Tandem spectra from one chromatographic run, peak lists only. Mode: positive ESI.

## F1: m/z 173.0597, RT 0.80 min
173.0591 100
101.0975 36
154.0786 36
86.0977 35
137.0726 35
110.0727 34
127.0794 34
127.9931 34
114.0962 32
108.0899 31
96.0359 31
154.0855 30
86.0663 29
130.9697 29
107.0858 28
137.0978 28
139.0739 28
128.1133 27
157.0840 26
109.0710 25
139.1161 25
155.1062 23
97.0672 22
95.0837 22
162.0481 22
143.1090 17
87.8719 16
113.0856 16

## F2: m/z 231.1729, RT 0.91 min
231.1727 100
86.0988 29
123.0448 13
167.1124 13
200.0590 13
135.1496 13
117.0742 13
144.1118 12
186.1179 12
105.0446 12
115.0791 12
132.1023 11
114.8639 11
159.0683 11
130.0907 11
172.1112 10
176.1164 10
193.1029 10
187.1526 10
107.0610 10
197.0831 10
214.1486 10
98.0637 10
185.1635 10
194.0958 10
154.0813 9
155.1070 9
179.0747 9

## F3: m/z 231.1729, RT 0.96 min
231.1724 100
86.0987 26
116.0733 21
87.1003 17
149.0635 16
185.1690 16
132.1034 15
152.0690 15
158.0821 12
160.1030 12
161.0627 11
197.0872 11
167.0818 11
161.0400 11
168.1058 11
118.0849 10
168.0826 10
186.1695 10
128.9868 10
209.0683 10
220.0326 10
110.0266 9
186.1231 9
133.0159 9
135.0526 9
196.0699 9
117.0706 9
176.9749 8

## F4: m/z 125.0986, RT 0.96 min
125.0977 100
107.0887 15
83.0506 11
97.0828 10
97.1021 10
116.0023 9
84.9597 9
107.0487 8
112.9884 6
98.0725 5

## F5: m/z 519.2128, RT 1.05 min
188.0725 100
205.0993 90
189.0767 15
206.1035 13
170.0614 13
207.1107 7
337.1073 5
517.2599 4
146.0607 4
362.1911 4
211.1109 4
305.6735 3
207.1452 3
148.0664 3
296.1910 3
144.0821 3
237.0961 3
158.0946 3
406.2047 3

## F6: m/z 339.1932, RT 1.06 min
188.0725 100
205.0987 88
337.1091 45
206.1005 15
189.0759 14
176.1334 14
181.0847 10
159.1235 8
186.1505 7
177.0541 7
112.1110 7
133.0824 6
257.0952 6
279.0405 6
302.1635 6
197.9140 6
236.0963 6
316.2027 6
304.2018 5
219.1152 5
170.1237 5
207.1013 5
291.0782 5
154.0547 5
227.1271 5
202.1281 5
283.1831 5
144.0808 5

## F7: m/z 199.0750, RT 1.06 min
153.0961 100
127.0794 96
173.1429 70
135.9480 66
180.8486 66
183.0984 62
142.0882 61
95.0507 59
139.0410 59
191.0642 56
187.1308 55
112.0858 54
176.9695 54
151.1249 53
155.0741 52
98.9879 51
154.9437 50
141.0547 50
181.0144 50
179.0833 48
125.0084 46
86.1068 45
125.0595 45
148.8730 43
163.0846 43
109.0626 42
163.1480 42
169.0038 42

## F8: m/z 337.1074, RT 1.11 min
337.1087 100
205.1002 38
188.0734 30
176.1305 8
158.1180 8
188.1014 6
143.1072 6
335.1783 5
177.1331 5
321.1727 5
127.0877 5
320.1687 4
183.1048 4
146.0606 4
174.1490 4
223.1019 4
181.0859 3
200.0875 3
92.9655 3
319.1272 3
180.0921 3
259.0893 3
136.0804 3
151.0689 3
318.1590 3
126.0842 3
160.0704 3
260.2681 3

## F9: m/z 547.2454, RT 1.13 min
188.0721 100
337.1082 54
205.0991 45
144.0834 15
205.1245 13
189.0770 13
206.0992 13
231.1707 12
391.1044 11
338.1110 10
387.1737 10
97.0692 10
232.1618 10
86.1014 9
218.1351 9
262.0627 9
168.0622 9
194.1571 9
120.8783 9
448.1480 8
339.1312 8
170.0612 8
247.0860 8
146.0682 8
207.1158 8
305.1286 8
339.1033 8
388.0833 8

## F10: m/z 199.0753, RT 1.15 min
199.0721 100
181.0904 51
123.0812 49
157.0517 31
173.0280 30
197.0538 30
127.0678 29
170.0755 29
135.0827 28
171.0882 27
136.0872 27
171.1167 26
189.0639 26
167.0689 26
180.0744 26
179.0649 25
137.0955 25
175.0261 25
182.8754 25
155.0750 24
137.0629 24
153.0199 23
165.0912 22
182.0967 21
113.0738 21
105.0366 20
120.0187 20
122.0678 20

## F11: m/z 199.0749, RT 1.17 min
199.0722 100
163.0760 94
135.0839 56
163.1102 54
137.0964 53
129.0523 52
171.0866 48
178.9293 46
176.0164 46
95.0896 45
143.9736 45
179.0778 44
98.1316 43
169.1410 42
182.0857 40
156.0817 39
183.1042 39
105.0346 37
149.0988 37
142.0860 37
167.0381 37
126.8712 35
162.0988 35
139.0787 34
112.0922 33
181.0574 33
181.0895 32
93.0594 30

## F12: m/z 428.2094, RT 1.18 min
114.0932 100
149.0602 20
188.0748 14
116.0687 13
82.0265 12
160.1182 11
267.1235 11
205.0961 11
129.1156 11
167.1074 11
315.0588 11
316.1465 11
340.1531 10
174.1043 10
115.0974 10
266.1427 10
95.0876 10
230.1179 10
405.2123 10
199.0596 9
411.1358 9
119.0993 9
181.0574 9
393.1235 9
412.0997 9
200.1081 9
269.1747 9
263.0816 9

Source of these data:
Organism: Homo sapiens
Instrument: maXis
Preparation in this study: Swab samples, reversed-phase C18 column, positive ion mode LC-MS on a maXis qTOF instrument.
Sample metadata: method: C18 column, positive mode, maXis; material: swab, mouth
Data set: Surferbiome Morocco
Accession: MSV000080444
